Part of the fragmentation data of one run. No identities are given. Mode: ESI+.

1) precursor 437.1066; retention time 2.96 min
392.1478; 4 / 383.0778; 4 / 373.0682; 6 / 372.0734; 21 / 371.0706; 100 / 354.0611; 5
353.0575; 28 / 336.0569; 6 / 335.0500; 37 / 317.0340; 7 / 307.0694; 6 / 298.0653; 10
281.0922; 6 / 280.0956; 9 / 279.0899; 69 / 214.1170; 4 / 213.1158; 7 / 205.0489; 7
204.0449; 39 / 186.0327; 10 / 180.0474; 6 / 156.0126; 37 / 124.0877; 37 / 108.0461; 10

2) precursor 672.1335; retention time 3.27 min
487.1174; 7 / 486.1194; 37 / 468.1036; 9 / 412.0847; 7 / 411.0907; 26 / 393.0794; 15
357.0724; 12 / 339.0595; 8 / 322.0425; 10 / 265.0370; 9 / 264.0320; 42 / 261.1256; 8
257.0779; 5 / 236.0362; 7 / 211.0718; 14 / 199.0706; 14 / 195.0107; 14 / 194.0272; 6
193.0351; 9 / 169.0179; 8 / 146.0644; 6 / 145.0621; 100

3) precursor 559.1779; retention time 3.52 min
559.1794; 100 / 397.1241; 20 / 395.1104; 8 / 365.1214; 7 / 351.1109; 7 / 177.0583; 8
175.0411; 5

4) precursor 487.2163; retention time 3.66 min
487.2170; 100 / 335.0976; 13

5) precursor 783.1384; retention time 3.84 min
404.0698; 25 / 403.0636; 100 / 235.0581; 3 / 227.0177; 41 / 217.0503; 20 / 209.0068; 33
199.0364; 9 / 177.0572; 6 / 165.0169; 4

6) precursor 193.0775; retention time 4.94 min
183.0780; 36 / 135.0458; 32 / 123.0799; 51 / 107.0508; 47 / 106.0517; 29 / 96.0685; 98
95.0612; 100

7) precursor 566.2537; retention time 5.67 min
316.1750; 8 / 298.1631; 4 / 275.1475; 4 / 274.1364; 5 / 273.1322; 24 / 241.1590; 15
233.0609; 7 / 199.0730; 8 / 189.0365; 7 / 179.0494; 19 / 171.0805; 6 / 167.0874; 5
162.0229; 22 / 157.0658; 8 / 155.0843; 9 / 153.0682; 4 / 146.0651; 6 / 145.0619; 100
144.0120; 6 / 143.0850; 8 / 142.0335; 4 / 141.0721; 4 / 130.0487; 8 / 130.0333; 11
129.0702; 16 / 117.0705; 5 / 113.0067; 4 / 76.0227; 4

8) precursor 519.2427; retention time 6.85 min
519.2429; 28 / 455.2815; 16 / 334.2129; 14 / 333.2081; 52 / 332.2016; 100 / 290.1922; 12
276.1389; 12 / 275.1284; 8 / 274.1230; 12 / 264.1741; 9 / 263.1274; 20 / 262.1235; 86
261.1151; 9 / 260.1072; 10 / 249.1130; 14 / 248.1456; 12 / 248.1073; 37 / 236.1070; 23
224.1069; 8 / 222.0921; 15 / 220.1127; 16 / 210.0916; 12 / 206.0976; 17 / 204.0441; 13
198.0918; 8 / 197.0842; 13 / 184.0761; 13 / 160.0765; 14

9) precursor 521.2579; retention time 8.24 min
521.2585; 100 / 519.2607; 4 / 351.2107; 4 / 350.2100; 18 / 334.2169; 9 / 293.0936; 4
292.0953; 22 / 291.0921; 75 / 235.1000; 6 / 228.1333; 7 / 227.1298; 54 / 225.1145; 9
222.0911; 6 / 205.0460; 5 / 204.0453; 65 / 195.1028; 3 / 187.0352; 4 / 186.0334; 19
180.0827; 3 / 172.0246; 4 / 170.0282; 63 / 162.0560; 12 / 137.0495; 3 / 124.0880; 53
122.0626; 14 / 120.0452; 14 / 107.0654; 3 / 106.0662; 38

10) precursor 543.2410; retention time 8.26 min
543.2411; 100 / 359.2178; 11 / 358.2126; 25 / 159.1209; 3

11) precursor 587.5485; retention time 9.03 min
587.5495; 100 / 558.0141; 5

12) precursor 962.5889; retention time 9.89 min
962.5892; 100 / 799.5364; 1 / 684.3661; 2 / 683.3594; 7 / 682.3499; 2 / 681.3457; 6

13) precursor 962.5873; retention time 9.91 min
962.5884; 100 / 800.5466; 1 / 799.5351; 2 / 684.3654; 3 / 683.3578; 8 / 682.3579; 3
681.3453; 8 / 347.0966; 1 / 338.2742; 1 / 337.2771; 1 / 306.2770; 1

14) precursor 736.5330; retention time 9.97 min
736.5323; 100 / 601.5114; 2

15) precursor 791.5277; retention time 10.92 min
791.5281; 100 / 789.5532; 6 / 615.4980; 4 / 536.2848; 3 / 535.2885; 14 / 512.2903; 2
511.2878; 9 / 483.2956; 2 / 190.9010; 3 / 184.0728; 2 / 80.9516; 2

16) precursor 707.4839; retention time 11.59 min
641.4992; 10 / 640.4990; 45 / 639.4984; 100 / 359.2556; 4 / 337.2752; 4

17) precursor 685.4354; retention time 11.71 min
685.4340; 100

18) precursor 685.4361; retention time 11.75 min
685.4357; 100

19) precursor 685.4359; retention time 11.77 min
685.4363; 100

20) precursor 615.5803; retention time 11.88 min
615.7161; 1 / 615.5801; 100 / 615.4865; 1

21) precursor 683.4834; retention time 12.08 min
617.5042; 9 / 616.4994; 42 / 615.4963; 100 / 90.9798; 3

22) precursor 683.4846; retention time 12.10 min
617.5043; 10 / 616.4991; 44 / 615.4958; 100 / 359.2602; 4

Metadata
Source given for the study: food metagenome
MS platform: maXis
Preparation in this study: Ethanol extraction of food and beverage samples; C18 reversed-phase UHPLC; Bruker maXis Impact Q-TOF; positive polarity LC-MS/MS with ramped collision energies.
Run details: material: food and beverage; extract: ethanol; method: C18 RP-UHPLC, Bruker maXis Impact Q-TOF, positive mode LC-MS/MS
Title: Global Foodomics dataset 3500
MassIVE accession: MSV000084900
